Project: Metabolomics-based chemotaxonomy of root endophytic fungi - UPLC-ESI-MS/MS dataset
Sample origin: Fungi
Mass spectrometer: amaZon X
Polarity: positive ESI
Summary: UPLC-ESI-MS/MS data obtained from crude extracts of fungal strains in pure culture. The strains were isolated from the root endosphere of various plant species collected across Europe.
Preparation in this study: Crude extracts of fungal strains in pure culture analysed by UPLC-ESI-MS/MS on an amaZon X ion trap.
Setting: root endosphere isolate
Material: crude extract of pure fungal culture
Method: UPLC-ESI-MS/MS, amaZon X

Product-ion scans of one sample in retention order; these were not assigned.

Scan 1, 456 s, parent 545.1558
467.0946 20
481.0831 15
491.0901 29
499.0735 21
509.0453 35
510.0050 19
511.0714 21
526.0538 38
527.0533 100
528.0541 33

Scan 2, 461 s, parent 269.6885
209.1467 11
224.9974 87
225.9901 100
227.0880 10
241.0553 10
242.0422 17
242.9099 16
251.1429 37
252.0309 18
252.8655 11

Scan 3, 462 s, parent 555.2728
282.9051 29
429.0809 26
493.1452 20
519.0403 22
521.1418 29
536.1826 28
537.0348 100
537.9675 27
538.1759 22
539.0353 48

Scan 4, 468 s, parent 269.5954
142.9901 22
155.0525 16
224.9638 91
225.9817 18
241.9598 67
242.9954 35
243.2165 17
249.9028 23
251.1073 100
265.8033 26

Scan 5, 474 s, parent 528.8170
217.0032 27
310.9990 35
312.0245 7
336.9642 100
337.9989 18
339.0020 11
493.0586 8
509.1289 14
511.0710 39
512.1083 16

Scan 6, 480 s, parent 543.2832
271.0159 24
352.9799 19
479.0980 42
480.0881 15
497.0463 15
507.0477 100
508.0453 30
525.0459 79
526.0348 15
527.0226 18

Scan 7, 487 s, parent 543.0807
255.0551 9
479.0778 24
507.0364 100
508.0545 34
515.0255 8
523.0289 16
524.0647 12
525.0704 50
526.0585 15
527.0704 10

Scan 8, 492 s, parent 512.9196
217.0548 24
237.0606 24
251.0251 26
263.0413 27
265.0222 54
459.0702 100
460.0521 37
477.1009 49
495.0501 87
511.1903 61

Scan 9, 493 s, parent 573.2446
257.0204 31
268.9903 9
285.0036 24
299.0496 100
300.0576 15
505.0760 12
541.0052 8
542.0404 7
554.0397 11
555.0419 11

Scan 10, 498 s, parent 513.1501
217.0168 100
251.0360 30
258.9764 26
279.0322 37
305.0098 100
305.9546 27
459.0933 42
477.0563 23
495.0898 56
511.2059 23

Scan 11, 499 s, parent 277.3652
135.1431 21
147.0978 27
171.1046 28
175.1393 39
207.0616 43
217.1791 66
221.1572 22
231.1615 35
241.1446 64
259.1667 100

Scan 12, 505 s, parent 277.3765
147.0486 51
149.1054 45
161.0665 38
163.1093 37
175.1464 49
207.0166 37
217.1189 44
231.1344 32
241.1290 75
259.1465 100

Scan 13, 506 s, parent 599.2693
555.2397 96
556.2009 33
565.1146 41
567.0720 35
579.0044 52
580.1748 100
581.0051 77
581.2938 43
582.3002 30
583.1334 47

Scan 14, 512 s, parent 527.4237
255.0200 22
256.0161 5
491.0793 10
492.0772 4
493.0562 5
509.0828 100
510.0420 32
511.0670 31

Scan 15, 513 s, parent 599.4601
378.1190 24
493.1217 32
511.2453 27
537.0311 23
555.1826 53
561.8719 30
579.9562 32
581.1482 62
582.1801 48
582.9974 100

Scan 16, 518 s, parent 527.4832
255.0124 23
257.0473 28
481.0573 26
482.0742 12
491.0927 11
493.0855 20
508.0470 10
509.0424 100
510.0546 32
511.0672 26

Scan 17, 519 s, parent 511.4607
255.0234 22
255.9863 13
447.1342 22
469.1241 49
470.0730 21
475.0812 24
492.0645 29
493.0707 100
494.0472 43
495.0600 52

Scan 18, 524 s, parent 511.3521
464.0606 6
465.1071 6
467.1698 7
469.0687 100
470.0937 26
475.0496 7
492.0761 23
493.0939 74
494.0869 25
495.0516 18

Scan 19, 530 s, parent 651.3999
227.0518 6
262.0579 8
279.0527 5
280.0817 11
306.0328 7
381.0931 100
382.0562 76
383.0918 14
507.0454 28
508.0695 12

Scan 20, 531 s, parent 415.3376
117.0737 9
119.1044 100
127.0170 6
133.0085 14
277.0724 17
279.0599 9
295.0098 28
396.2384 9
397.1405 22
398.1649 9

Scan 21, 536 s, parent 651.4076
227.0619 5
262.0215 7
280.0264 9
306.0905 8
381.0649 100
382.0724 63
383.0724 11
506.9938 21
576.0189 5
633.0910 6

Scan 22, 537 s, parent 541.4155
233.0449 75
245.0222 52
255.0214 38
271.0291 74
287.0229 35
463.0611 40
481.0901 78
491.0963 44
509.0841 100
523.0597 63

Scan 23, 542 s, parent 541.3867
233.0729 26
271.0948 26
287.0407 24
451.1020 30
481.0849 39
495.0951 32
507.0702 37
509.1211 37
523.0574 100
524.0519 30

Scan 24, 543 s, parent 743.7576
220.0705 7
355.1613 14
395.1903 18
396.2075 6
423.1942 100
424.1700 23
512.1851 19
513.3060 5
675.2866 21
725.1047 6

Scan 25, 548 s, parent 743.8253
423.1858 70
545.1286 22
665.1241 24
675.2783 21
689.1272 96
690.1229 38
707.1802 59
725.1308 100
726.1410 59
727.1458 24

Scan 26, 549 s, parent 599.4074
405.1405 22
485.9937 21
511.2946 22
555.1997 100
556.2692 17
580.1108 66
581.0596 60
581.9340 37
582.2544 28
582.9733 32

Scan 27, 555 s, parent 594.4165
239.0268 13
278.0825 6
279.0950 8
280.0313 8
324.0891 100
325.0715 100
326.0562 16
507.0487 33
508.0686 9
577.2692 21

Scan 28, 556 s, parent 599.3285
326.0228 89
493.2320 34
511.1941 48
553.0164 33
555.3479 91
556.2648 100
562.1088 51
580.1747 89
581.0491 59
583.0618 50

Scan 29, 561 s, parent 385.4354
135.1543 11
229.1068 100
230.1189 17
366.8231 13
367.1577 14
368.1653 6

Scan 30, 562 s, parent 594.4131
324.0512 31
325.0432 25
326.0516 4
507.0978 8
577.2255 100
578.2363 22
